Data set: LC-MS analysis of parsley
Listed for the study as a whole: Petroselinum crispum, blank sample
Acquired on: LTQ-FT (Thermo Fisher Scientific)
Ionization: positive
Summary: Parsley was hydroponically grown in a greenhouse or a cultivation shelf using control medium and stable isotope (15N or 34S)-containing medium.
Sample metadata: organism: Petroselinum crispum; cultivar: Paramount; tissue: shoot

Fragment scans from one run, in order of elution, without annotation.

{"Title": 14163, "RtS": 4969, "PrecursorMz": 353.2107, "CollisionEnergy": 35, "ms2": [[149.0975,19],[151.0214,10],[163.1042,13],[191.0593,26],[203.1035,68],[215.1309,11],[225.2116,8],[229.1058,8],[245.0912,5],[253.2064,34],[255.1033,100],[257.1949,6],[261.1644,6],[269.2330,46],[271.2574,22],[279.0898,12],[293.2647,15],[297.2580,16],[311.1949,7],[325.2931,8],[334.3465,13],[335.2956,64]]}

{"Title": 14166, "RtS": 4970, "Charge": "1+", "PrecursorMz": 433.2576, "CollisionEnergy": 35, "ms2": [[147.0458,7],[215.1787,23],[233.1921,27],[251.1598,100],[269.1195,32],[415.1540,15]]}

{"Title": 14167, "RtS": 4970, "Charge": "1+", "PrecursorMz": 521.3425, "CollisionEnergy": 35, "ms2": [[184.0112,42],[502.4439,100],[503.4590,52]]}

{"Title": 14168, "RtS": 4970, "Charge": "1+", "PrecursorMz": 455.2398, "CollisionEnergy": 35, "ms2": [[291.2094,100]]}

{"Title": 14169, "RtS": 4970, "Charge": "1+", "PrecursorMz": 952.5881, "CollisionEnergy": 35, "ms2": [[492.1697,55],[693.4030,71],[721.0480,56],[754.3604,67],[756.5709,51],[758.6695,54],[779.7589,62],[790.7578,75],[800.2927,66],[807.7014,68],[820.2870,74],[847.5557,66],[848.4780,55],[869.1736,100],[900.7364,82],[915.1251,69],[915.8055,91],[924.8926,92],[933.7531,79],[934.6857,80],[936.2669,84],[943.3806,92]]}

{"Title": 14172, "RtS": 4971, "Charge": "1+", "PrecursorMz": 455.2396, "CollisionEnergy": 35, "ms2": [[291.2156,100]]}

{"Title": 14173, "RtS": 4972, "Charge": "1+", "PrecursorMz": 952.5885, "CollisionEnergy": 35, "ms2": [[402.3036,30],[404.4511,21],[556.4313,18],[580.1788,20],[639.5486,25],[673.3274,70],[683.0693,23],[698.0086,56],[709.6284,38],[734.8574,23],[748.7475,42],[758.9045,20],[831.8417,26],[863.0895,61],[901.0172,20],[906.0836,91],[916.3031,92],[934.5999,58],[935.8364,100],[936.5754,43],[937.6306,38],[944.1064,64]]}

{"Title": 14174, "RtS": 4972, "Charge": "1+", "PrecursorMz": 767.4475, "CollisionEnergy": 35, "ms2": [[303.2760,21],[308.1979,19],[322.3925,24],[377.3491,27],[431.9748,19],[534.2032,19],[575.3295,18],[602.4085,22],[604.3069,36],[606.2408,20],[617.1439,26],[632.5648,19],[660.3627,24],[675.1719,24],[676.2191,27],[686.1999,21],[705.5184,26],[713.4760,18],[732.0188,22],[732.6341,21],[734.5200,47],[750.5953,100]]}

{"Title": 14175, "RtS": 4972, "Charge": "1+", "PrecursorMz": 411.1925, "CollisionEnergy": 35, "ms2": [[138.1736,6],[175.0326,18],[190.0209,7],[190.9862,6],[205.2399,6],[243.2224,6],[257.2686,23],[258.1833,11],[259.2684,8],[260.0849,6],[279.2727,6],[326.2036,11],[327.2505,9],[340.3394,6],[351.2946,10],[365.2628,6],[367.3060,25],[368.1999,7],[369.1676,6],[392.3561,48],[393.3830,100],[396.3124,6]]}

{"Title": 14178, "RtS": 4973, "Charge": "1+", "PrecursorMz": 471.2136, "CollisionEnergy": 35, "ms2": [[217.7792,8],[307.2239,100],[359.2288,5],[387.0631,5],[425.2300,11],[429.1536,4],[430.0712,12],[453.4046,14],[461.4731,4]]}

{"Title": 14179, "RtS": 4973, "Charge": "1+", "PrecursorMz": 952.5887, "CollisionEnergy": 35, "ms2": [[336.3029,17],[431.1802,16],[491.4000,24],[503.2824,32],[557.3201,33],[697.8190,46],[718.3683,48],[805.7969,19],[825.9356,18],[833.9707,21],[853.6818,32],[867.7762,30],[891.6985,17],[897.1037,18],[912.5599,36],[915.7905,17],[918.8857,20],[933.7158,100],[934.5459,67],[936.2130,57],[936.8273,47],[943.6750,32]]}

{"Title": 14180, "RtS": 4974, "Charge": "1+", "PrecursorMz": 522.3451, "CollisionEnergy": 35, "ms2": [[184.0294,30],[185.0529,9],[503.3942,100],[504.4454,40]]}

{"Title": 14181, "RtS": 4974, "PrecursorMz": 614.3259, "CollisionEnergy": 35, "ms2": [[269.0710,46],[294.2177,19],[323.1794,13],[328.1816,100],[411.1484,36],[412.3524,13],[423.0741,19],[427.8059,14],[428.4715,19],[474.1772,16],[483.3056,14],[496.6557,13],[512.5421,13],[555.3226,17],[568.2536,87],[578.3205,18],[581.1402,16],[595.3648,70],[596.2993,78],[597.8212,14],[599.0911,20],[604.3512,16]]}

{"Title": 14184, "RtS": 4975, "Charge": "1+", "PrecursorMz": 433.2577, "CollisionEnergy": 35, "ms2": [[147.0381,8],[215.1621,22],[216.1726,9],[233.1464,26],[234.1636,14],[251.1595,100],[252.2258,45],[269.0631,42],[270.1617,19],[351.1732,9],[415.2082,17],[416.1867,23]]}

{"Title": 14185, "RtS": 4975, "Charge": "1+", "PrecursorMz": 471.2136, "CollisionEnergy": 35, "ms2": [[217.9813,19],[298.3024,4],[307.2052,100],[359.2623,7],[384.3898,6],[386.1492,8],[415.2500,5],[424.8446,6],[425.4878,9],[430.2231,21],[435.0381,4],[447.8259,9],[452.3633,8],[453.2735,18],[462.5533,4]]}

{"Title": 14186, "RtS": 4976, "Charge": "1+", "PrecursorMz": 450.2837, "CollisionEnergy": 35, "ms2": [[337.2961,39],[414.9364,5],[431.2299,30],[432.4078,56],[433.1370,100]]}

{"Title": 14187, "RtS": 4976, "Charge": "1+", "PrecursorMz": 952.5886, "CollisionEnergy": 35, "ms2": [[519.2015,34],[573.4176,37],[585.5100,54],[586.4653,31],[605.4317,25],[613.2377,33],[622.5147,58],[631.5203,35],[683.5733,34],[698.7863,36],[727.8745,35],[736.7127,30],[791.2972,62],[809.1562,52],[840.9473,47],[863.5375,35],[893.5522,27],[908.6527,33],[920.8458,30],[934.3956,68],[935.6187,100],[936.5638,93]]}

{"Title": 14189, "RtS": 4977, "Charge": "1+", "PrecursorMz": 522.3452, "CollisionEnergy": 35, "ms2": [[184.0389,39],[185.0191,11],[186.0502,4],[503.4705,100],[504.4431,69]]}

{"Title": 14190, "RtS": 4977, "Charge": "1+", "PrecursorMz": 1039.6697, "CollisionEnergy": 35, "ms2": [[502.5077,32],[520.4048,100],[534.4769,8],[623.3741,6]]}

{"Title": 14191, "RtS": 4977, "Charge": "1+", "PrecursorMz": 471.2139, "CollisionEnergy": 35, "ms2": [[217.9504,21],[307.2785,100],[359.2997,8],[386.0947,5],[406.8907,5],[411.3026,6],[415.0188,9],[421.1833,5],[424.4591,5],[425.3198,16],[429.3424,11],[430.0908,29],[443.0042,4],[447.0751,9],[448.0095,9],[452.3556,12],[453.2974,24]]}

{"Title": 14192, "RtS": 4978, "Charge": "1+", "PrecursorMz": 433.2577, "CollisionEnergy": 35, "ms2": [[146.9816,6],[215.1667,20],[216.1533,6],[233.1414,20],[234.1843,6],[251.1568,100],[252.1377,16],[269.0079,37],[270.0784,7],[415.1559,19],[416.3065,6]]}

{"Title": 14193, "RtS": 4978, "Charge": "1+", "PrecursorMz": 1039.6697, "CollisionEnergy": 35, "ms2": [[502.4556,41],[503.4612,7],[520.3972,100],[521.4592,18],[534.3945,5],[623.3362,7]]}

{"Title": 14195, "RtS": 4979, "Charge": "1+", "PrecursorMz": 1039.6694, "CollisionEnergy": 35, "ms2": [[502.4596,36],[520.4078,100],[534.3887,8],[623.3998,8]]}

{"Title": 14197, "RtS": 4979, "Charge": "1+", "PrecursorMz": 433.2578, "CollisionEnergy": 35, "ms2": [[147.0450,6],[215.1941,23],[216.2339,5],[233.1900,25],[234.1872,7],[251.1434,100],[252.1553,25],[268.3185,4],[269.0795,46],[270.1434,9],[415.2067,20],[416.2527,8]]}

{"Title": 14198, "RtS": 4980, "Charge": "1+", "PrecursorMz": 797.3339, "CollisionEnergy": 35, "ms2": [[271.0553,100],[647.3751,6],[665.3140,60]]}

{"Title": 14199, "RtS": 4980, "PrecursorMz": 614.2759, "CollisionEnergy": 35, "ms2": [[269.3129,25],[277.2594,11],[328.1592,37],[340.2198,12],[368.8481,16],[391.0525,15],[428.4172,24],[435.4588,19],[442.1022,20],[484.9914,14],[516.4778,18],[555.4081,17],[556.1676,13],[567.3348,14],[568.1516,22],[569.7148,12],[578.4006,17],[583.3141,13],[595.5594,71],[596.4417,100],[597.4583,30],[604.9385,14]]}

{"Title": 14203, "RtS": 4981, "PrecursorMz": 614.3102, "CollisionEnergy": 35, "ms2": [[269.2551,33],[285.2262,23],[289.2826,15],[304.7505,15],[328.2012,100],[345.2170,16],[406.1507,18],[425.2664,13],[426.8258,13],[428.3734,26],[523.2705,14],[530.8069,14],[554.2190,25],[568.1840,34],[572.5583,16],[573.6772,14],[578.5720,23],[581.5707,36],[594.6138,19],[595.4366,80],[596.6165,51],[605.1284,29]]}

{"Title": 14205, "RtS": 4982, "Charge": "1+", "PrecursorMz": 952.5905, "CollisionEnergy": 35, "ms2": [[323.3829,41],[402.9877,47],[447.4839,39],[487.3893,43],[504.0962,34],[520.5057,30],[538.1768,34],[568.7729,64],[616.3025,33],[631.3618,38],[671.0027,41],[753.4908,85],[771.5669,39],[777.5541,85],[788.9111,81],[790.6955,66],[813.8122,61],[821.6273,75],[851.8088,39],[863.2635,100],[907.6844,40],[944.3608,52]]}

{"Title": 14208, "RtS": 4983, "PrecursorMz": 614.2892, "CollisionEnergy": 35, "ms2": [[223.0575,14],[269.2243,34],[305.1106,41],[328.2093,80],[379.2606,13],[406.1808,18],[420.4082,13],[433.2026,18],[437.0630,17],[444.3994,18],[480.3333,22],[515.4650,16],[521.3240,13],[544.8963,22],[548.1246,20],[555.4291,25],[568.1863,28],[569.4194,15],[595.3897,100],[596.2791,71],[599.9007,16],[605.5076,24]]}

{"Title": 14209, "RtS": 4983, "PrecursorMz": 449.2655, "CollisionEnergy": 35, "ms2": [[168.9509,10],[245.2974,6],[263.3030,9],[337.3149,100],[351.1315,6],[430.4867,16],[431.1908,70]]}

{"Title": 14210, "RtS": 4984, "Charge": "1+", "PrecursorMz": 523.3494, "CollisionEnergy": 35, "ms2": [[184.0693,27],[185.1859,18],[186.1145,13],[503.4861,7],[504.4627,77],[505.4296,100]]}

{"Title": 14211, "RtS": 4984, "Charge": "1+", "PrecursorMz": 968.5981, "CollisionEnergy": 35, "ms2": [[303.3273,24],[476.4329,15],[596.4654,23],[643.4833,27],[679.9627,19],[701.4391,21],[703.5145,21],[736.5144,17],[743.4995,21],[771.9083,20],[788.5530,21],[821.7343,59],[823.2620,14],[826.5732,26],[838.5573,21],[859.9984,43],[894.9643,34],[896.4415,39],[908.8888,19],[912.1854,78],[949.9374,45],[950.7938,100]]}

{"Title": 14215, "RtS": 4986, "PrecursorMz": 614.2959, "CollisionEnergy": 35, "ms2": [[247.2372,28],[267.3046,21],[328.1777,26],[348.4299,20],[351.2965,27],[377.8433,20],[388.9509,22],[391.0416,21],[515.3932,31],[529.1057,25],[532.1032,24],[541.6103,26],[553.5303,36],[567.6865,27],[568.8043,21],[569.6164,34],[570.6382,21],[577.5541,22],[578.7145,24],[582.6082,34],[595.4822,100],[596.3731,56]]}

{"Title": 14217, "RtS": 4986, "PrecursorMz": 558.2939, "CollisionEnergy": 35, "ms2": [[201.0287,21],[202.0954,7],[258.7642,6],[334.7557,5],[365.0850,5],[443.1979,4],[499.2625,100],[502.5160,4],[503.9808,5],[539.4614,13],[540.6108,10]]}

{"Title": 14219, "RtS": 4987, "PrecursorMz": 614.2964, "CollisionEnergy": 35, "ms2": [[263.3108,25],[333.0867,37],[356.9639,25],[431.1403,29],[433.7200,43],[440.3387,31],[465.4343,24],[487.2708,30],[503.4153,23],[539.4203,33],[551.5685,25],[553.1662,24],[554.7328,32],[555.4958,25],[567.2138,38],[576.5442,40],[577.5839,22],[582.4639,22],[591.9091,33],[595.3007,85],[596.4287,100],[604.3475,32]]}

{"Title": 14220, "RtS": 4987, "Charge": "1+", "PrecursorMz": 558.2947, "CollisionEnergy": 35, "ms2": [[184.8589,4],[201.0119,47],[389.8640,5],[420.1384,6],[453.8347,4],[472.9785,4],[497.9391,5],[499.3460,100],[506.8842,5],[539.4205,15],[540.4856,10]]}

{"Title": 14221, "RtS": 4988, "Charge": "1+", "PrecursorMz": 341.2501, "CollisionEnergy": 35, "ms2": [[121.0127,5],[135.1021,4],[309.2511,6],[323.2742,100]]}

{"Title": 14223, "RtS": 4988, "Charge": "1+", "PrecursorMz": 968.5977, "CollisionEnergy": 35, "ms2": [[398.2307,9],[403.2669,13],[588.2362,20],[596.3084,22],[672.6402,33],[685.8947,12],[720.3001,22],[735.3708,8],[741.8713,20],[743.5361,22],[754.7408,53],[768.3858,13],[779.8408,32],[821.4218,27],[827.3780,21],[834.8324,26],[851.8450,26],[867.9489,9],[878.5303,19],[879.8708,68],[926.1595,11],[950.8542,100]]}

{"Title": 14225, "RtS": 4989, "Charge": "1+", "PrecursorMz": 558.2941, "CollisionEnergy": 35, "ms2": [[185.0576,10],[201.1304,68],[319.3421,9],[387.1996,5],[409.3802,5],[443.3991,5],[455.2643,4],[473.3093,5],[482.9214,5],[484.5209,7],[487.3821,9],[499.3799,100],[502.4191,6],[506.8747,5],[507.4799,4],[513.6671,5],[527.2260,6],[528.2211,7],[535.5380,4],[539.5981,22],[540.4552,10],[548.6706,11]]}

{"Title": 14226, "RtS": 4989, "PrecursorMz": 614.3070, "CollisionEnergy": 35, "ms2": [[289.3472,19],[305.1584,40],[309.0920,20],[328.2269,19],[351.0405,25],[351.8898,29],[421.3605,18],[434.3386,36],[503.5336,22],[514.5058,26],[516.2796,36],[520.3159,20],[527.6184,19],[529.5109,23],[555.4612,34],[560.7344,22],[567.6262,31],[568.5546,24],[578.8156,25],[595.4636,100],[596.4813,45],[597.4008,26]]}

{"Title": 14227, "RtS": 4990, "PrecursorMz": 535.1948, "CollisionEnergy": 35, "ms2": [[197.1497,12],[226.9143,13],[235.9884,16],[281.2553,14],[309.1014,13],[313.0314,17],[321.3491,10],[341.1835,20],[361.7563,20],[377.2052,11],[389.2933,13],[391.4211,10],[439.6783,13],[446.4080,10],[448.1438,16],[459.1386,10],[498.5132,15],[503.4009,19],[516.5076,78],[517.3956,100],[520.2986,11],[521.5018,11]]}

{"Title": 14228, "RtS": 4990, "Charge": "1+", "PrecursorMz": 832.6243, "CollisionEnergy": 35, "ms2": [[337.3918,4],[419.3398,16],[496.5159,100],[814.4561,4]]}

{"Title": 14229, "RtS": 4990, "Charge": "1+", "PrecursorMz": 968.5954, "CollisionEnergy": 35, "ms2": [[512.1541,82],[674.1284,53],[727.4148,46],[788.6442,32],[791.7395,29],[799.4794,42],[805.3313,67],[806.4371,96],[808.8892,23],[821.9612,22],[824.8123,26],[834.3734,74],[855.5517,54],[861.9160,76],[879.6094,22],[880.3885,33],[882.5436,77],[908.4631,31],[924.6813,31],[947.1650,96],[949.5718,100],[950.4013,59]]}

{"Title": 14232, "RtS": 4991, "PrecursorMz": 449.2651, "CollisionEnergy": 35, "ms2": [[169.0038,7],[263.2817,5],[337.3303,100],[351.1816,5],[413.1830,5],[431.2274,66]]}

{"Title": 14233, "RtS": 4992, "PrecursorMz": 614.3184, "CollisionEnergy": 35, "ms2": [[224.1884,18],[252.9752,24],[301.1221,17],[353.3131,43],[432.1854,18],[481.1040,28],[483.3430,25],[499.4443,25],[511.3792,30],[513.4965,17],[552.0193,17],[553.3218,28],[555.2871,17],[556.6928,17],[567.3164,25],[578.6726,20],[581.3419,43],[583.3576,21],[595.3070,67],[596.4963,100],[597.4885,78],[605.2745,34]]}

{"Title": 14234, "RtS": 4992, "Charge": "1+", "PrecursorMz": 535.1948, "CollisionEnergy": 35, "ms2": [[241.7925,19],[245.2220,14],[291.0592,14],[313.1266,20],[340.9614,37],[350.9720,17],[391.4089,23],[402.7396,19],[405.3111,14],[424.5098,14],[429.7577,27],[437.4410,15],[439.0967,19],[444.7594,16],[445.4583,16],[473.4865,16],[475.5803,21],[489.3505,50],[492.3313,23],[516.3505,98],[517.4571,100],[520.2650,77]]}

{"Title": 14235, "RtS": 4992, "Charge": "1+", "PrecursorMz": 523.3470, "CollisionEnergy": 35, "ms2": [[184.0535,21],[185.0689,12],[186.1579,11],[440.9073,5],[504.3475,60],[505.5198,100]]}

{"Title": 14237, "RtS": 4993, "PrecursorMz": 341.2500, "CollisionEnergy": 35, "ms2": [[247.2253,5],[309.1787,5],[323.2544,100]]}

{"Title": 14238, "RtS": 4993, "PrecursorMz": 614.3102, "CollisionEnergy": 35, "ms2": [[191.2455,10],[253.0181,11],[279.7413,11],[311.3130,16],[339.2046,10],[351.4079,12],[363.3730,9],[377.8442,19],[421.4336,10],[428.3636,16],[452.1793,12],[453.3209,11],[499.5313,10],[515.2365,10],[520.8896,9],[551.2850,24],[553.6791,19],[570.5450,17],[577.4538,15],[581.3275,12],[595.5312,100],[596.4277,64]]}

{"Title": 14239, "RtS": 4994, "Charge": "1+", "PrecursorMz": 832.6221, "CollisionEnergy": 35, "ms2": [[337.4067,6],[419.4451,15],[478.3802,4],[496.4195,100]]}

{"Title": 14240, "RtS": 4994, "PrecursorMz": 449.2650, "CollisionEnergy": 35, "ms2": [[168.9531,8],[245.2646,7],[263.2370,8],[337.3826,100],[385.2887,4],[413.2378,4],[430.4773,20],[431.1848,54]]}

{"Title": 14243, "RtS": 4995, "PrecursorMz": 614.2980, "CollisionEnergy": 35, "ms2": [[335.1617,16],[356.1542,18],[410.4353,17],[429.2516,20],[446.2493,35],[456.4741,19],[478.8112,26],[485.4924,22],[521.3419,19],[539.6910,21],[540.4123,29],[545.9371,20],[556.3970,17],[567.7438,31],[568.9428,46],[576.4481,22],[581.2599,17],[584.5028,17],[585.6813,17],[595.4375,100],[596.4283,81],[599.3755,17]]}

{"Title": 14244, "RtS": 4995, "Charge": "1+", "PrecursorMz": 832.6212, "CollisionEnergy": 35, "ms2": [[337.2993,4],[419.3375,18],[478.5471,4],[496.5276,100]]}

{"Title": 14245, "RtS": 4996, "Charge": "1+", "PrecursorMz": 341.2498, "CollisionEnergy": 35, "ms2": [[121.0648,4],[135.1636,5],[247.2854,4],[309.1617,4],[323.2523,100]]}

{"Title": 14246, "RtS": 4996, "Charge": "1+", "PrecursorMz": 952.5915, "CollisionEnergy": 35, "ms2": [[300.1721,13],[318.1705,14],[350.0524,15],[577.2922,27],[586.5385,11],[659.9647,11],[674.6146,12],[684.4815,30],[697.6260,10],[790.3755,11],[834.3274,20],[850.7816,19],[895.4665,10],[900.7181,19],[908.9553,12],[916.6441,11],[917.6356,20],[920.8050,14],[934.9764,12],[935.8965,52],[936.7496,23],[937.4287,100]]}

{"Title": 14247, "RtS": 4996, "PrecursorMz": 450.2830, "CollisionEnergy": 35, "ms2": [[251.1611,7],[268.8421,5],[337.2788,8],[338.3355,9],[431.3583,7],[432.3720,21],[433.1213,100]]}

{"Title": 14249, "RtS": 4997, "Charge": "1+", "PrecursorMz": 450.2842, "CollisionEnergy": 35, "ms2": [[251.2043,6],[268.9428,5],[337.3224,13],[338.3557,7],[431.2740,12],[432.3326,26],[433.0849,100]]}

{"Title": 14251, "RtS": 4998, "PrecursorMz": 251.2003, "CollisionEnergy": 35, "ms2": [[80.9793,8],[94.9934,11],[109.0618,13],[121.0907,15],[123.0471,12],[133.1207,13],[135.0990,22],[137.1085,12],[149.0342,8],[151.0459,8],[153.0612,5],[155.0890,8],[159.1825,7],[167.1311,5],[169.0625,6],[181.0927,8],[187.0795,7],[191.2305,6],[195.1701,12],[205.0561,7],[215.1351,100],[233.2171,95]]}

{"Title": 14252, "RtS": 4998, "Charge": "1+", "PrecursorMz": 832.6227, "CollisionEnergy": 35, "ms2": [[419.4056,16],[420.4148,6],[496.4607,100],[497.5739,28]]}

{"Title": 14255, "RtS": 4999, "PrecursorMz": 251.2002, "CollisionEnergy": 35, "ms2": [[81.0228,7],[94.9876,10],[109.0555,13],[119.1284,6],[121.1174,12],[123.0457,14],[133.0532,12],[135.0575,21],[137.0623,14],[145.0227,9],[149.1228,6],[151.1129,13],[153.0593,6],[154.9914,7],[168.9749,12],[173.1475,6],[180.9862,7],[187.1306,7],[191.1501,5],[195.1044,14],[215.2050,97],[233.1700,100]]}

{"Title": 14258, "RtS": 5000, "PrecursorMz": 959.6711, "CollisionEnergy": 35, "ms2": [[344.1098,18],[419.1396,18],[444.2275,35],[603.2834,13],[609.2595,17],[623.1990,43],[651.1339,14],[659.7612,45],[663.7595,16],[667.4648,24],[699.4731,30],[778.8524,18],[831.9832,15],[838.3452,20],[858.2820,13],[862.4718,14],[868.1147,37],[895.9242,28],[905.3214,17],[915.6031,39],[922.3992,14],[941.3301,100]]}

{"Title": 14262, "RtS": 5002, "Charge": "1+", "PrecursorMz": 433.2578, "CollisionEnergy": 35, "ms2": [[147.0100,8],[215.2588,26],[233.2314,26],[251.1425,100],[269.2326,24],[414.4951,6],[415.2332,20]]}

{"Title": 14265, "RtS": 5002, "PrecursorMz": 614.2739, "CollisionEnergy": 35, "ms2": [[229.2811,12],[305.2865,14],[325.2374,10],[328.2647,15],[421.1675,16],[423.3358,11],[431.1456,11],[441.2631,12],[482.8465,21],[483.7735,13],[512.3210,12],[515.3957,12],[525.2723,24],[551.1920,16],[567.4922,17],[578.3125,17],[581.7690,22],[582.5884,10],[591.5535,10],[595.3034,100],[596.3051,70],[598.5269,10]]}
